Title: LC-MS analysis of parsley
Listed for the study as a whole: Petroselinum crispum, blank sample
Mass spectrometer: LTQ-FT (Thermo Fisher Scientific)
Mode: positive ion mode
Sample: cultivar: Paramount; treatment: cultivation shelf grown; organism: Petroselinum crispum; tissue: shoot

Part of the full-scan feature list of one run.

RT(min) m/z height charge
42.53 138.0522 1.6e4 -
42.53 690.2868 1.5e4 1
42.57 640.7200 1.3e5 2
42.57 581.1538 9.3e4 1
42.57 690.2781 1.6e4 -
42.61 369.1197 7.0e4 1
42.64 393.1197 1.3e5 1
42.64 411.1305 1.2e5 1
42.64 629.1517 6.1e4 1
42.64 645.1157 2.1e4 1
42.68 377.1823 6.2e4 1
42.68 613.1778 2.1e4 1
42.72 341.1397 8.3e4 1
42.72 311.1289 7.1e4 1
42.72 323.1291 2.8e4 1
42.72 522.2938 2.7e4 1
42.72 699.2846 2.4e4 1
42.72 669.2740 1.6e4 1
42.72 520.1975 1.5e4 1
42.75 412.2199 2.9e4 -
42.78 861.4394 1.8e4 1
42.78 437.2193 1.6e4 1
42.82 321.0805 2.0e4 -
42.82 138.0521 1.7e4 -
42.85 441.2353 4.1e4 1
42.85 979.2809 2.9e4 1
42.85 433.1727 1.7e4 1
42.91 307.1035 5.8e4 -
42.91 695.2531 4.3e4 1
42.91 540.2472 2.9e4 1
42.91 494.2262 1.9e4 -
42.91 771.4067 1.7e4 1
42.95 471.1519 1.2e5 1
42.95 488.1789 1.2e5 1
42.95 721.2577 8.2e4 -
42.95 653.2861 2.7e4 -
42.95 616.2642 1.8e4 1
42.99 513.2569 6.2e4 -
42.99 773.4226 1.9e4 1
42.99 643.3206 1.9e4 1
42.99 467.2872 1.6e4 -
43.07 499.2407 3.3e4 1
43.07 585.2417 3.0e4 1
43.07 537.3299 2.2e4 1
43.07 406.2452 2.0e4 -
43.07 594.1674 1.7e4 1
43.11 346.1261 2.2e4 -
43.11 639.1589 1.8e4 1
43.11 465.2352 1.6e4 -
43.14 370.1874 4.0e4 1
43.14 473.2038 2.7e4 1
43.18 685.4049 1.7e4 -
43.22 752.1904 2.5e4 1
43.22 532.1447 1.7e4 1
43.26 475.2194 1.2e5 1
43.26 492.2101 4.0e4 1
43.29 478.2773 8.2e4 2
43.29 457.2452 4.4e4 1
43.29 720.2771 1.6e4 1
43.33 415.1613 1.2e5 -
43.33 467.2505 6.6e4 1
43.33 455.1334 3.6e4 1
43.33 720.2264 3.5e4 1
43.36 434.2036 9.8e4 1
43.36 501.2352 4.6e4 1
43.36 399.1667 2.3e4 1
43.40 514.1514 4.2e4 1
43.40 548.3090 3.0e4 1
43.40 587.1640 2.9e4 1
43.40 605.1747 2.8e4 1
43.40 402.1775 2.6e4 1
43.40 321.0981 1.5e4 1
43.44 499.1831 1.2e5 1
43.44 497.1160 4.1e4 1
43.44 713.2333 2.7e4 1
43.44 479.1055 2.0e4 -
43.47 385.1509 8.6e4 1
43.47 339.1086 6.1e4 1
43.47 395.0757 4.4e4 1
43.47 547.2052 2.5e4 1
43.51 503.1934 1.3e5 1
43.51 545.6765 5.1e4 2
43.51 363.1664 1.7e4 -
43.55 701.1982 6.7e4 1
43.55 1078.3151 2.0e4 1
43.55 509.2257 1.7e4 1
43.58 377.1821 5.5e4 1
43.58 412.2195 5.2e4 -
43.58 345.6245 4.3e4 2
43.58 764.2446 3.2e4 1
43.58 734.2592 2.5e4 1
43.58 767.1720 1.5e4 1
43.62 505.2667 2.8e4 1
43.66 467.2870 2.8e4 1
43.66 689.1628 1.8e4 1
43.66 362.1109 1.6e4 -
43.73 516.2032 1.2e5 1
43.73 539.3450 5.0e4 1
43.73 456.1815 4.7e4 1
43.73 581.1528 1.9e4 1
43.73 535.2409 1.8e4 1
43.73 570.2784 1.5e4 1
43.77 423.1300 9.8e4 1
43.77 611.2361 4.3e4 1
43.81 503.2506 5.1e4 -
43.85 513.2563 4.3e4 1
43.85 757.2012 3.6e4 1
43.85 696.3896 2.9e4 2
43.85 691.2646 1.8e4 1
43.88 699.2680 8.9e4 1
43.92 472.1766 4.1e4 -
43.92 764.2434 2.8e4 -
43.92 482.2616 2.8e4 1
43.92 571.2625 1.6e4 1
43.96 711.2904 7.8e4 1
43.96 511.1468 4.3e4 1
43.96 776.2437 4.2e4 1
43.96 697.1647 3.0e4 1
43.96 588.2887 2.4e4 1
43.96 457.1486 1.9e4 1
44.00 677.1954 1.0e5 1
44.00 474.1922 5.3e4 1
44.00 715.1520 4.1e4 1
44.00 383.1715 2.4e4 1
44.00 464.2510 1.5e4 1
44.00 745.1714 1.5e4 1
44.04 659.1849 1.0e5 1
44.04 401.1820 1.0e5 1
44.04 479.1050 8.5e4 1
44.04 538.1426 2.6e4 1
44.04 472.2408 2.5e4 1
44.04 393.1195 2.1e4 -
44.04 641.1747 2.1e4 1
44.04 617.2636 2.0e4 1
44.04 499.0869 2.0e4 1
44.04 411.1303 1.6e4 -
44.07 478.1574 8.0e4 1
44.07 635.2743 3.1e4 1
44.07 725.1604 2.0e4 1
44.11 738.2111 6.5e4 1
44.11 465.1049 2.4e4 1
44.11 429.1408 2.1e4 1
44.11 363.1662 1.9e4 -
44.11 633.2424 1.6e4 1
44.15 506.2258 6.6e4 1
44.15 274.1294 1.8e4 -
44.15 377.1457 1.8e4 -
44.23 389.1822 7.1e4 1
44.23 482.2256 3.7e4 1
44.23 488.2153 2.0e4 1
44.23 519.2827 1.8e4 1
44.23 458.1978 1.6e4 1
44.27 543.1739 2.1e4 1
44.27 535.2416 1.6e4 1
44.30 543.2231 5.4e4 1
44.30 211.1699 1.6e4 -
44.30 527.2496 1.5e4 1
44.34 475.2197 5.3e4 1
44.34 699.3842 2.3e4 1
44.34 457.2453 2.1e4 1
44.34 608.2949 1.7e4 1
44.38 476.2148 5.0e4 1
44.38 434.2038 3.5e4 1
44.38 752.2662 1.8e4 1
44.42 776.2444 5.1e4 1
44.42 384.1879 3.7e4 1
44.42 367.1612 3.4e4 1
44.42 683.2961 2.6e4 1
44.42 532.1986 1.9e4 1
44.42 605.1898 1.7e4 -
44.46 485.1312 1.6e4 1
44.49 685.4045 3.5e4 1
44.53 435.1645 2.0e4 -
44.53 810.4382 1.8e4 1
44.57 567.1735 9.3e4 1
44.57 271.0609 4.8e4 1
44.57 348.2031 1.7e4 -
44.61 409.1509 1.1e5 1
44.61 695.2961 6.6e4 1
44.61 389.1821 3.9e4 -
44.61 520.2054 2.4e4 -
44.61 611.1640 2.2e4 1
44.61 651.1896 1.8e4 1
44.61 701.4003 1.6e4 1
44.65 853.3195 1.1e5 1
44.65 452.1211 2.7e4 1
44.65 427.1618 2.5e4 -
44.68 450.1988 1.1e5 1
44.68 330.1383 2.0e4 -
44.68 473.2041 1.9e4 -
44.72 513.2569 3.4e4 1
44.76 415.1615 9.0e4 -
44.76 842.2408 7.8e4 1
44.76 451.0658 6.7e4 1
44.76 289.0928 5.2e4 -
44.76 508.0563 4.3e4 1
44.76 461.0947 3.7e4 -
44.76 435.0919 2.0e4 -
44.76 879.1333 1.7e4 -
44.76 849.1743 1.6e4 -
44.80 661.1647 1.2e5 1
44.80 458.1677 1.1e5 1
44.80 937.1750 8.4e4 1
44.80 249.0613 7.8e4 1
44.80 936.1688 6.6e4 -
44.80 290.0881 5.1e4 -
44.80 538.1432 4.6e4 1
44.80 395.0991 2.7e4 1
44.80 231.0507 2.6e4 -
44.80 377.0883 2.0e4 -
44.80 515.1270 1.6e4 -
44.83 907.2150 3.2e4 1
44.83 724.2343 2.8e4 1
44.83 307.0930 1.5e4 -
44.87 900.2834 1.3e5 1
44.87 537.1479 1.2e5 -
44.87 573.1689 7.4e4 1
44.87 519.1369 6.6e4 1
44.87 739.2705 5.3e4 1
44.87 803.2142 2.6e4 1
44.87 797.2565 1.6e4 -
44.90 861.2571 4.2e4 1
44.90 501.1265 1.7e4 -
44.90 555.1423 1.5e4 1
44.93 325.1141 1.1e5 1
44.93 577.1792 9.9e4 1
44.93 965.2578 3.7e4 1
44.93 532.2054 1.9e4 -
44.93 514.1947 1.7e4 1
44.93 581.5467 1.7e4 -
44.93 471.1283 1.7e4 1
44.93 963.2837 1.6e4 1
44.97 535.1108 9.1e4 1
44.97 307.0982 4.4e4 1
44.97 651.1594 3.5e4 1
44.97 663.2702 2.2e4 1
44.97 488.1890 2.1e4 1
44.97 919.3006 2.0e4 1
44.97 1137.3021 1.8e4 1
44.97 488.1534 1.7e4 -
45.00 409.1509 1.3e5 1
45.00 995.2162 1.2e5 1
45.00 493.1338 9.4e4 1
45.00 994.2109 8.1e4 -
45.00 502.1945 2.9e4 -
45.00 498.1119 2.5e4 2
45.00 979.2545 2.2e4 1
45.00 364.2345 1.6e4 -
45.00 453.1412 1.5e4 -
45.03 667.1305 4.0e4 1
45.03 817.2722 1.9e4 1
45.03 523.3505 1.9e4 1
45.03 715.2490 1.6e4 -
45.07 525.0720 3.5e4 1
45.07 565.0896 2.0e4 -
45.07 436.2202 1.8e4 -
45.07 613.8479 1.8e4 -
45.07 690.5790 1.5e4 -
45.10 433.1148 2.8e4 -
45.13 977.2672 1.1e5 1
45.13 1231.3148 2.2e4 -
45.13 559.1857 1.7e4 1
45.16 415.1623 9.3e4 1
45.20 450.2001 3.7e4 -
45.20 1171.3778 2.6e4 1
45.23 565.0075 3.4e4 -
45.27 557.2298 3.6e4 1
45.27 557.2459 3.1e4 -
45.27 573.2907 3.1e4 -
45.27 565.1073 2.5e4 1
45.27 573.3257 1.9e4 -
45.27 565.1007 1.8e4 1
45.27 565.0833 1.6e4 -
45.30 566.1753 8.3e4 1
45.30 697.2063 4.2e4 1
45.30 1130.3748 2.5e4 1
45.30 671.2630 2.3e4 1
45.30 433.1164 2.2e4 -
45.30 1133.3369 2.1e4 1
45.30 282.8330 2.1e4 -
45.30 962.2373 1.9e4 -
45.30 376.6675 1.9e4 -
45.30 557.2095 1.9e4 1
45.30 581.5531 1.8e4 -
45.30 964.8193 1.8e4 -
45.30 517.7150 1.8e4 -
45.30 552.4749 1.7e4 -
45.30 649.9632 1.7e4 -
45.30 614.7384 1.5e4 -
45.30 1120.5999 1.5e4 -
45.33 561.1719 8.7e4 1
45.33 569.1944 7.8e4 1
45.33 113.0340 5.0e4 -
45.33 561.1875 4.6e4 -
45.33 573.3058 4.5e4 1
45.33 557.2344 4.5e4 1
45.33 569.1797 4.5e4 -
45.33 565.3005 4.3e4 1
45.33 569.2098 3.9e4 1
45.33 561.1569 3.9e4 -
45.33 557.2615 3.8e4 -
45.33 573.3173 2.9e4 1
45.33 557.2168 2.8e4 1
45.33 567.5322 2.0e4 -
45.33 562.7968 1.9e4 -
45.33 565.2223 1.7e4 1
45.33 690.5843 1.7e4 -
45.33 563.1552 1.6e4 -
45.33 565.2300 1.6e4 1
45.33 526.1685 1.6e4 -
45.33 565.0795 1.5e4 -
45.37 1129.2318 4.9e4 1
45.37 573.2748 3.9e4 -
45.37 564.1536 3.7e4 -
45.37 565.1137 2.7e4 1
45.37 562.1625 2.5e4 1
45.37 565.1050 2.5e4 1
45.40 1129.3754 4.1e4 -
45.40 565.1115 2.7e4 1
45.40 510.2956 2.4e4 -
45.40 565.0919 1.9e4 1
45.40 613.8549 1.7e4 -
45.47 416.2674 3.8e4 1
45.47 561.1947 3.5e4 -
45.47 569.1661 2.4e4 -
45.47 573.2597 2.3e4 -
45.47 713.3125 2.2e4 1
45.47 557.2752 2.2e4 -
45.47 581.5423 1.7e4 -
45.53 681.1739 3.6e4 1
45.53 981.3379 2.3e4 1
45.56 475.2211 3.8e4 1
45.56 675.2729 1.5e4 1
45.60 993.2975 7.1e4 1
45.60 725.1636 5.2e4 1
45.60 360.1674 3.8e4 1
45.60 434.2049 3.6e4 1
45.60 609.2232 2.5e4 1
45.60 474.2002 1.9e4 1
45.63 611.2383 7.4e4 1
45.63 393.1202 2.2e4 -
45.63 677.1980 1.9e4 1
45.63 429.1320 1.6e4 -
45.67 411.1308 1.1e5 1
45.67 581.1903 7.8e4 1
45.67 903.2283 4.4e4 1
45.67 467.0979 3.2e4 1
45.67 616.2282 2.6e4 1
45.67 853.2484 1.9e4 1
45.67 508.2422 1.6e4 -
45.71 657.2641 4.6e4 1
45.71 803.2454 2.0e4 1
45.71 462.2360 1.6e4 -
45.75 674.2913 4.1e4 1
45.75 771.4063 3.0e4 1
45.79 783.2036 7.3e4 1
45.79 503.3240 1.9e4 1
45.82 693.2806 8.4e4 1
45.82 883.2562 7.7e4 1
45.86 463.1257 9.7e4 1
45.86 434.1975 5.0e4 1
45.86 538.2211 3.2e4 1
45.90 307.1033 9.3e4 1
45.90 1159.3242 8.2e4 1
45.90 301.0717 4.0e4 -
45.90 513.2571 3.8e4 1
45.90 449.1101 2.6e4 1
45.93 595.1490 9.0e4 1
45.93 595.1834 4.1e4 1
45.93 595.1303 3.4e4 1
45.93 562.2161 1.8e4 1
45.93 1097.3474 1.5e4 1
45.97 346.1299 4.8e4 1
45.97 542.2166 1.6e4 1
46.01 488.1788 6.7e4 1
46.01 699.3842 5.3e4 1
46.01 354.1773 1.8e4 -
46.05 589.1947 4.1e4 1
46.09 933.2382 1.8e4 1
46.09 523.3505 1.6e4 -
46.13 903.2258 5.5e4 1
46.13 388.1619 5.3e4 1
46.13 417.1777 2.7e4 1
46.13 398.2191 2.6e4 -
46.16 845.4444 4.9e4 1
46.20 813.2150 3.6e4 1
46.20 508.2419 2.7e4 1
46.20 404.1573 1.7e4 -
46.24 1160.3354 2.1e4 -
46.34 301.0720 1.2e5 1
46.34 1189.2430 4.1e4 1
46.34 1189.2774 3.2e4 1
46.34 596.1878 3.0e4 -
46.34 502.2898 2.9e4 1
46.34 428.2155 2.5e4 1
46.34 690.1190 2.5e4 1
46.34 1189.1949 1.5e4 1
46.38 595.0030 1.5e4 1
46.56 418.2819 9.1e4 1
46.56 434.2044 4.0e4 1
